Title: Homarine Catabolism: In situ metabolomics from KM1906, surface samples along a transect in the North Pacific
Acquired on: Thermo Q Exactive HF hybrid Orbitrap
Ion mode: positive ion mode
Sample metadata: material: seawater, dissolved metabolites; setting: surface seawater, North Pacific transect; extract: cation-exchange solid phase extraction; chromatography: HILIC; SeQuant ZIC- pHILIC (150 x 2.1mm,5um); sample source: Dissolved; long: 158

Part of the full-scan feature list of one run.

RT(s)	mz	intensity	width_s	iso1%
1257	152.128	1.9e4	136	-
1257	122.060	1.7e4	17	-
1258	136.062	1.7e4	44	-
1258	172.116	1.5e4	8	-
1259	346.982	2.3e4	62	-
1259	94.046	2.0e4	21	-
1259	552.871	1.6e4	22	-
1260	280.900	2.7e4	160	-
1260	216.160	1.5e4	83	-
1260	128.093	1.5e4	42	-
1261	120.024	2.7e4	89	-
1262	124.097	1.7e4	105	-
1263	315.921	3.0e4	122	-
1263	233.122	1.9e4	27	-
1263	239.128	1.8e4	40	-
1263	179.064	1.7e4	35	-
1263	227.247	1.6e4	13	-
1264	452.881	6.8e4	159	-
1264	141.051	5.7e4	7	-
1264	378.902	3.3e4	151	-
1264	140.021	2.7e4	58	-
1264	171.138	2.6e4	23	-
1264	125.108	1.8e4	27	-
1264	188.128	1.8e4	59	-
1264	210.930	1.8e4	31	-
1264	322.867	1.7e4	99	-
1265	233.968	1.6e4	40	-
1266	304.249	1.7e4	27	-
1267	274.894	3.1e4	45	-
1267	275.928	2.9e4	162	-
1268	115.076	1.5e4	24	-
1269	242.907	3.2e4	110	-
1269	111.081	1.8e4	31	-
1269	115.051	1.7e4	63	-
1269	166.050	1.5e4	30	-
1270	125.082	1.8e4	7	-
1271	336.859	3.1e4	14	-
1271	221.017	1.6e4	119	-
1271	250.051	3.5e4	151	-
1271	181.939	3.1e4	28	-
1271	414.836	2.1e4	21	-
1271	257.968	1.7e4	24	-
1271	101.079	1.6e4	15	-
1272	220.925	6.7e4	182	-
1272	259.916	2.4e4	22	-
1272	222.966	2.1e4	17	-
1272	188.942	1.5e4	20	-
1273	230.916	2.5e4	122	-
1273	219.983	1.7e4	23	-
1273	234.116	1.6e4	43	-
1274	89.035	2.5e4	58	-
1274	333.056	2.0e4	19	-
1274	323.910	1.5e4	20	-
1275	169.122	1.9e4	48	-
1275	202.144	1.6e4	40	-
1277	302.881	1.6e4	11	-
1277	128.082	1.5e4	23	-
1278	139.075	1.8e4	45	-
1279	370.982	2.7e4	12	-
1279	218.984	1.7e4	39	-
1279	506.853	1.6e4	66	-
1280	111.039	1.9e4	18	-
1281	180.940	1.8e4	63	-
1282	141.051	5.9e4	4	-
1282	496.872	2.2e4	10	-
1282	314.886	1.9e4	84	-
1282	91.030	1.5e4	16	-
1283	351.938	4.3e4	140	-
1283	198.001	2.8e4	102	-
1283	256.984	2.2e4	109	-
1283	453.881	2.0e4	53	-
1283	227.245	1.8e4	34	-
1283	399.028	1.5e4	48	-
1283	129.066	1.5e4	8	-
1284	93.022	7.3e4	182	-
1284	375.938	5.6e4	150	-
1284	198.149	2.0e4	54	-
1284	212.212	1.6e4	104	-
1284	273.127	4.3e4	127	-
1284	418.894	4.2e4	105	-
1284	242.914	2.1e4	58	-
1284	482.837	1.9e4	41	-
1284	211.097	1.8e4	33	-
1284	252.144	1.8e4	37	-
1284	274.944	1.7e4	80	-
1284	128.144	1.5e4	10	-
1284	178.123	1.5e4	32	-
1285	142.948	9.6e4	199	-
1285	218.936	7.1e4	229	-
1285	338.870	2.1e4	32	-
1285	420.332	1.6e4	19	-
1286	186.944	8.1e4	100	-
1286	141.051	5.7e4	17	-
1286	77.039	5.6e4	30	-
1286	334.865	1.5e4	8	-
1287	412.889	1.8e4	97	-
1287	143.011	1.7e4	41	-
1288	124.041	2.7e4	20	-
1288	151.112	1.6e4	71	-
1289	122.007	6.1e4	235	15
1290	102.034	1.7e4	17	-
1290	266.915	1.6e4	34	-
1292	105.034	1.9e4	46	-
1292	313.983	1.5e4	25	-
1293	236.898	1.6e4	28	-
1293	156.077	1.5e4	12	-
1294	136.950	7.0e4	57	-
1295	129.077	4.3e4	310	-
1295	416.374	1.8e4	24	-
1296	110.060	1.9e4	134	-
1298	229.073	7.8e4	200	-
1298	124.042	2.0e4	27	-
1299	419.894	1.9e4	9	-
1300	226.937	3.2e4	40	-
1300	402.883	3.1e4	42	-
1300	197.017	2.8e4	105	-
1300	274.994	1.9e4	82	-
1300	204.913	1.6e4	12	-
1301	536.864	2.9e4	46	-
1302	167.107	2.3e4	75	-
1302	119.086	1.5e4	24	-
1303	304.937	2.5e4	98	-
1303	230.175	1.8e4	60	-
1303	257.968	1.8e4	23	-
1304	374.904	5.4e4	99	-
1304	302.882	1.5e4	27	-
1305	420.332	1.5e4	14	-
1306	112.062	7.7e4	16	-
1306	97.051	1.6e4	16	-
1307	438.842	3.6e4	20	-
1307	356.280	1.7e4	48	-
1307	61.049	1.5e4	86	-
1307	156.991	1.5e4	37	-
1307	91.030	1.5e4	13	-
1308	308.886	4.6e4	30	-
1308	186.912	4.0e4	48	-
1308	297.960	3.6e4	107	-
1308	202.933	3.3e4	28	-
1308	170.154	1.7e4	61	-
1308	522.825	1.6e4	10	-
1309	119.040	4.4e4	112	-
1309	252.929	2.1e4	41	-
1309	226.904	1.9e4	46	-
1309	171.102	1.7e4	31	-
1309	185.154	1.5e4	13	-
1310	236.072	8.6e4	197	17
1310	273.960	2.1e4	108	-
1310	209.154	2.0e4	23	-
1310	296.926	2.0e4	72	-
1310	265.177	1.7e4	16	-
1310	230.140	1.7e4	31	-
1311	340.882	3.3e4	37	-
1311	184.920	2.6e4	30	-
1311	124.042	2.3e4	17	-
1311	67.042	1.5e4	32	-
1311	304.248	1.5e4	34	-
1311	233.968	1.5e4	23	-
1311	185.117	1.5e4	106	-
1312	277.098	3.3e4	89	-
1312	274.936	2.9e4	38	-
1312	218.895	2.2e4	77	-
1312	374.857	2.1e4	21	-
1312	188.942	1.6e4	23	-
1312	442.902	1.5e4	22	-
1312	296.918	6.2e4	45	-
1312	380.874	1.9e4	27	-
1312	440.876	1.7e4	10	-
1312	146.926	1.6e4	57	-
1312	256.984	1.5e4	25	-
1312	182.165	1.5e4	8	-
1312	230.175	1.5e4	6	-
1313	268.893	9.8e4	101	-
1313	164.921	3.9e4	218	-
1313	318.901	3.8e4	23	-
1313	380.901	3.6e4	20	-
1313	292.908	2.4e4	10	-
1313	239.932	1.7e4	76	-
1313	219.983	1.5e4	9	-
1314	170.027	9.3e4	382	-
1314	130.958	2.3e4	37	-
1314	290.884	1.8e4	8	-
1314	280.911	1.5e4	7	-
1314	111.039	1.5e4	7	-
1315	115.095	3.8e4	301	-
1315	129.957	3.5e4	83	-
1315	130.061	2.3e4	55	-
1316	464.883	1.9e4	36	-
1318	84.056	8.4e4	4	-
1318	126.066	6.4e4	4	-
1318	166.098	6.0e4	4	-
1318	227.245	3.8e4	4	-
